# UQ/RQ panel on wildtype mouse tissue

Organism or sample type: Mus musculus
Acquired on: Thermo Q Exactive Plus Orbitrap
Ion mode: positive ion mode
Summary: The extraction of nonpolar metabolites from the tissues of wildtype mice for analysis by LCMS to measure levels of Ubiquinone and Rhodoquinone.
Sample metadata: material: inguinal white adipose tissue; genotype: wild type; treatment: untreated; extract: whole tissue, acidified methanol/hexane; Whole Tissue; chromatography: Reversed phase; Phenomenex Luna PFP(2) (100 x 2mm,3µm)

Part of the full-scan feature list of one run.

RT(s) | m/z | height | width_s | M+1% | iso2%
521 | 639.6 | 9.2e3 | 1 | - | -
521 | 668.6 | 3.2e4 | 3 | - | -
521 | 696.7 | 2.7e4 | 5 | 45 | -
521 | 877.7 | 2.5e4 | 3 | - | -
521 | 672.5 | 2.0e4 | 14 | - | -
521 | 771.6 | 1.4e4 | 1 | - | -
521 | 903.7 | 1.6e4 | 1 | - | -
521 | 829.6 | 1.6e4 | 1 | - | -
521 | 628.5 | 2.5e4 | 2 | - | -
521 | 658.5 | 2.1e4 | 16 | - | -
521 | 659.5 | 1.5e4 | 1 | - | -
521 | 704.5 | 1.3e4 | 9 | - | -
522 | 857.7 | 3.6e4 | 1 | - | -
522 | 757.6 | 1.5e4 | 2 | - | -
522 | 686.5 | 1.4e4 | 8 | - | -
522 | 829.6 | 1.4e4 | 1 | - | -
522 | 687.6 | 1.2e4 | 1 | - | -
522 | 643.4 | 1.1e4 | 5 | - | -
522 | 817.6 | 1.1e4 | 2 | - | -
522 | 611.5 | 9.9e3 | 3 | - | -
522 | 789.9 | 9.2e3 | 41 | - | -
522 | 958.7 | 9.2e3 | 5 | - | -
522 | 730.6 | 1.3e4 | 3 | - | -
522 | 779.6 | 9.5e3 | 14 | - | -
522 | 657.5 | 1.7e4 | 2 | - | -
522 | 771.6 | 1.3e4 | 2 | - | -
522 | 773.6 | 2.1e4 | 1 | - | -
522 | 774.6 | 1.9e4 | 4 | - | -
522 | 888.7 | 1.7e4 | 4 | - | -
522 | 697.6 | 1.4e4 | 2 | - | -
522 | 966.7 | 1.2e4 | 6 | - | -
522 | 873.7 | 1.0e4 | 3 | - | -
523 | 857.7 | 2.7e4 | 1 | - | -
523 | 629.5 | 2.2e4 | 6 | - | -
523 | 843.7 | 1.8e4 | 3 | 45 | -
523 | 817.5 | 1.2e4 | 2 | - | -
523 | 904.8 | 1.2e4 | 1 | - | -
523 | 824.6 | 1.0e4 | 2 | - | -
523 | 714.7 | 9.0e3 | 2 | - | -
523 | 610.6 | 1.9e4 | 1 | 53 | -
523 | 656.5 | 1.0e4 | 2 | - | -
523 | 668.6 | 3.1e4 | 1 | - | -
523 | 880.8 | 1.4e4 | 3 | - | -
523 | 659.5 | 1.2e4 | 1 | - | -
523 | 601.5 | 1.3e4 | 1 | - | -
523 | 787.6 | 2.5e4 | 2 | - | -
523 | 661.5 | 1.3e4 | 4 | - | -
523 | 657.5 | 2.0e4 | 2 | - | -
523 | 757.6 | 1.7e4 | 1 | - | -
523 | 659.5 | 1.5e4 | 2 | - | -
523 | 689.5 | 1.5e4 | 5 | - | -
523 | 862.6 | 1.3e4 | 3 | - | -
523 | 646.8 | 1.1e4 | 1 | - | -
523 | 614.8 | 1.0e4 | 3 | - | -
523 | 975.7 | 1.0e4 | 17 | - | -
523 | 844.7 | 9.5e3 | 1 | - | -
524 | 668.6 | 2.7e4 | 1 | - | -
524 | 857.7 | 3.4e4 | 2 | - | -
524 | 610.6 | 2.7e4 | 4 | 35 | -
524 | 638.6 | 2.1e4 | 1 | - | -
524 | 833.6 | 1.3e4 | 19 | - | -
524 | 699.5 | 9.9e3 | 3 | - | -
524 | 604.5 | 2.3e4 | 3 | - | -
524 | 675.5 | 1.8e4 | 28 | - | -
524 | 878.7 | 1.6e4 | 3 | - | -
524 | 829.6 | 1.6e4 | 3 | - | -
524 | 956.7 | 1.1e4 | 29 | - | -
524 | 852.7 | 1.1e4 | 4 | - | -
524 | 743.5 | 1.1e4 | 5 | - | -
524 | 662.7 | 1.0e4 | 6 | - | -
524 | 620.4 | 4.6e4 | 26 | - | -
524 | 757.6 | 1.9e4 | 2 | - | -
524 | 730.6 | 1.6e4 | 1 | - | -
524 | 844.7 | 1.2e4 | 4 | - | -
524 | 818.6 | 1.1e4 | 7 | - | -
524 | 873.7 | 1.0e4 | 2 | - | -
524 | 824.6 | 1.0e4 | 3 | - | -
524 | 698.8 | 9.9e3 | 2 | - | -
524 | 804.6 | 8.9e3 | 15 | - | -
524 | 771.6 | 1.1e4 | 2 | - | -
524 | 796.6 | 1.1e4 | 4 | - | -
525 | 817.6 | 1.3e4 | 3 | - | -
525 | 772.6 | 1.1e4 | 7 | - | -
525 | 899.7 | 3.6e4 | 34 | 47 | -
525 | 943.7 | 3.2e4 | 4 | - | -
525 | 877.7 | 2.2e4 | 4 | - | -
525 | 774.6 | 2.0e4 | 2 | - | -
525 | 758.6 | 1.8e4 | 7 | - | -
525 | 656.5 | 1.3e4 | 2 | - | -
525 | 698.6 | 1.1e4 | 2 | - | -
525 | 958.7 | 1.0e4 | 5 | - | -
525 | 960.7 | 9.9e3 | 14 | - | -
525 | 718.5 | 8.9e3 | 4 | - | -
525 | 638.6 | 2.1e4 | 2 | - | -
525 | 730.6 | 1.4e4 | 3 | - | -
525 | 972.7 | 9.6e3 | 6 | - | -
525 | 857.7 | 3.1e4 | 1 | - | -
526 | 771.6 | 1.4e4 | 1 | - | -
526 | 875.7 | 1.2e4 | 8 | - | -
526 | 656.5 | 1.0e4 | 2 | - | -
526 | 613.6 | 3.2e4 | 2 | 35 | -
526 | 773.6 | 2.3e4 | 1 | - | -
526 | 757.6 | 1.9e4 | 2 | - | -
526 | 601.5 | 1.8e4 | 1 | - | -
526 | 646.8 | 1.4e4 | 3 | - | -
526 | 977.7 | 1.1e4 | 2 | - | -
526 | 714.7 | 1.0e4 | 8 | - | -
526 | 962.7 | 1.0e4 | 2 | - | -
526 | 668.6 | 2.7e4 | 1 | - | -
526 | 686.4 | 3.1e4 | 13 | - | -
526 | 874.8 | 1.6e4 | 7 | - | -
526 | 877.7 | 2.2e4 | 1 | - | -
526 | 658.5 | 2.1e4 | 22 | - | -
526 | 601.5 | 2.0e4 | 1 | - | -
526 | 657.5 | 1.8e4 | 1 | - | -
526 | 771.6 | 1.5e4 | 2 | - | -
526 | 627.5 | 1.4e4 | 3 | - | -
526 | 973.7 | 9.9e3 | 10 | - | -
527 | 879.8 | 2.0e4 | 12 | 83 | -
527 | 659.5 | 1.7e4 | 2 | - | -
527 | 853.7 | 1.6e4 | 3 | - | -
527 | 719.5 | 1.2e4 | 6 | - | -
527 | 696.7 | 2.4e4 | 1 | - | -
527 | 628.5 | 2.4e4 | 5 | - | -
527 | 815.6 | 1.3e4 | 3 | - | -
527 | 773.6 | 1.8e4 | 1 | - | -
527 | 730.6 | 1.5e4 | 3 | - | -
527 | 888.7 | 1.4e4 | 2 | - | -
527 | 857.7 | 3.1e4 | 1 | - | -
527 | 877.7 | 2.1e4 | 3 | 71 | -
527 | 873.7 | 1.3e4 | 2 | - | -
527 | 657.5 | 2.1e4 | 1 | - | -
527 | 843.7 | 1.8e4 | 1 | - | -
527 | 757.6 | 1.7e4 | 1 | - | -
527 | 601.5 | 1.4e4 | 1 | 42 | -
527 | 665.5 | 3.2e4 | 38 | - | -
528 | 943.7 | 2.6e4 | 4 | - | -
528 | 641.4 | 2.3e4 | 1 | - | -
528 | 638.6 | 2.3e4 | 2 | - | -
528 | 888.7 | 1.6e4 | 1 | - | -
528 | 699.5 | 9.7e3 | 2 | - | -
528 | 672.5 | 1.8e4 | 7 | - | -
528 | 628.5 | 2.1e4 | 2 | - | -
528 | 613.6 | 2.4e4 | 1 | - | -
528 | 661.5 | 1.2e4 | 2 | - | -
528 | 743.5 | 9.7e3 | 3 | - | -
528 | 610.6 | 2.7e4 | 2 | 34 | -
528 | 900.7 | 1.6e4 | 7 | - | -
528 | 817.6 | 1.2e4 | 2 | - | -
528 | 844.7 | 1.2e4 | 1 | - | -
528 | 698.7 | 1.1e4 | 2 | - | -
528 | 631.6 | 1.0e4 | 1 | - | -
528 | 852.7 | 9.7e3 | 4 | - | -
528 | 646.8 | 1.1e4 | 2 | - | -
528 | 754.5 | 9.3e3 | 6 | - | -
529 | 757.6 | 1.5e4 | 1 | - | -
529 | 638.6 | 2.0e4 | 1 | - | -
529 | 613.6 | 2.0e4 | 1 | - | -
529 | 843.7 | 1.7e4 | 1 | - | -
529 | 659.5 | 1.4e4 | 2 | - | -
529 | 763.6 | 1.0e4 | 3 | - | -
529 | 697.7 | 1.4e4 | 4 | - | -
529 | 878.7 | 1.6e4 | 1 | - | -
529 | 715.5 | 1.1e4 | 2 | - | -
529 | 833.6 | 1.2e4 | 5 | 65 | -
529 | 604.5 | 2.6e4 | 7 | - | -
529 | 843.7 | 2.1e4 | 2 | 51 | -
529 | 757.6 | 2.1e4 | 1 | - | -
529 | 628.5 | 2.1e4 | 2 | - | -
529 | 795.6 | 1.8e4 | 7 | 55 | -
529 | 888.7 | 1.7e4 | 2 | - | -
529 | 601.5 | 1.6e4 | 2 | - | -
529 | 815.6 | 1.6e4 | 14 | - | -
529 | 829.6 | 1.5e4 | 1 | - | -
529 | 702.5 | 1.4e4 | 35 | - | -
529 | 880.8 | 1.2e4 | 1 | - | -
529 | 834.6 | 8.9e3 | 3 | - | -
529 | 873.7 | 8.8e3 | 2 | - | -
530 | 857.7 | 3.0e4 | 3 | - | -
530 | 773.6 | 1.9e4 | 2 | - | -
530 | 657.5 | 1.7e4 | 2 | - | -
530 | 771.6 | 1.5e4 | 4 | - | -
530 | 817.6 | 1.2e4 | 2 | - | -
530 | 627.5 | 9.8e3 | 5 | - | -
530 | 877.7 | 1.7e4 | 2 | - | -
530 | 616.6 | 2.6e4 | 32 | - | -
530 | 638.6 | 2.0e4 | 2 | 45 | -
530 | 790.6 | 1.1e4 | 9 | - | -
530 | 824.6 | 9.6e3 | 4 | - | -
530 | 610.6 | 2.0e4 | 1 | - | -
530 | 661.5 | 1.5e4 | 2 | - | -
530 | 656.5 | 9.9e3 | 1 | - | -
530 | 743.5 | 1.3e4 | 3 | - | -
531 | 657.5 | 2.0e4 | 1 | - | -
531 | 873.7 | 1.3e4 | 7 | - | -
531 | 656.5 | 1.1e4 | 1 | - | -
531 | 852.7 | 9.0e3 | 2 | - | -
531 | 696.7 | 2.2e4 | 1 | - | -
531 | 628.5 | 2.1e4 | 2 | - | -
531 | 757.6 | 1.7e4 | 2 | - | -
